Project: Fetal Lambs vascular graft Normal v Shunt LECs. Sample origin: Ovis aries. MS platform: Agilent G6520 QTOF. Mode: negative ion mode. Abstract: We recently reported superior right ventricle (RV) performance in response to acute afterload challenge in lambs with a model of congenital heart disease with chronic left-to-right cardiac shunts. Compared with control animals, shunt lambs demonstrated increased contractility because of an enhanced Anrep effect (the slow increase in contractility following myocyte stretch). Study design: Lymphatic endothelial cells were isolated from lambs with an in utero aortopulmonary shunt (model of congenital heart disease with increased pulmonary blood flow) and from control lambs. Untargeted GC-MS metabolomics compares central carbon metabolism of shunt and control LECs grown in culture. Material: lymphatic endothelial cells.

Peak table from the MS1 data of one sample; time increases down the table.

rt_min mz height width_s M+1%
28.44 176.045 2.2e3 212 -
28.44 254.901 1.8e3 20 -
28.44 252.902 1.3e3 33 -
28.46 325.183 1.6e3 49 -
28.54 247.057 1.3e3 12 -
28.56 302.989 1.6e3 67 -
28.56 252.902 1.4e3 41 -
28.74 284.266 1.4e3 71 -
28.77 256.899 1.3e3 57 -
28.84 192.884 1.9e3 44 -
28.86 276.947 1.4e3 49 -
28.86 412.837 1.3e3 50 -
28.89 302.992 1.5e3 7 -
28.89 408.859 1.4e3 242 -
28.91 325.184 1.6e3 49 -
28.91 194.880 1.6e3 15 -
28.92 235.020 2.5e3 26 -
28.94 256.234 1.9e3 19 -
28.96 193.031 1.8e3 20 -
28.96 247.058 1.4e3 32 -
29.01 436.859 1.4e3 65 -
29.02 305.220 1.3e3 23 -
29.02 218.923 1.3e3 22 -
29.02 235.183 1.2e3 6 -
29.04 410.853 1.7e3 170 22
29.04 116.072 1.6e3 82 -
29.04 605.998 1.3e3 45 -
29.06 173.958 1.5e3 72 -
29.06 278.944 1.3e3 85 -
29.07 282.252 1.7e3 154 -
29.07 208.070 1.3e3 100 -
29.14 292.893 1.3e3 18 -
29.21 304.987 1.2e3 29 -
29.22 194.881 2.1e3 42 -
29.22 276.947 1.4e3 25 -
29.26 196.878 1.6e3 22 -
29.27 192.883 1.7e3 44 -
29.27 156.949 1.2e3 12 -
29.31 414.817 1.3e3 9 -
29.32 247.057 1.3e3 12 -
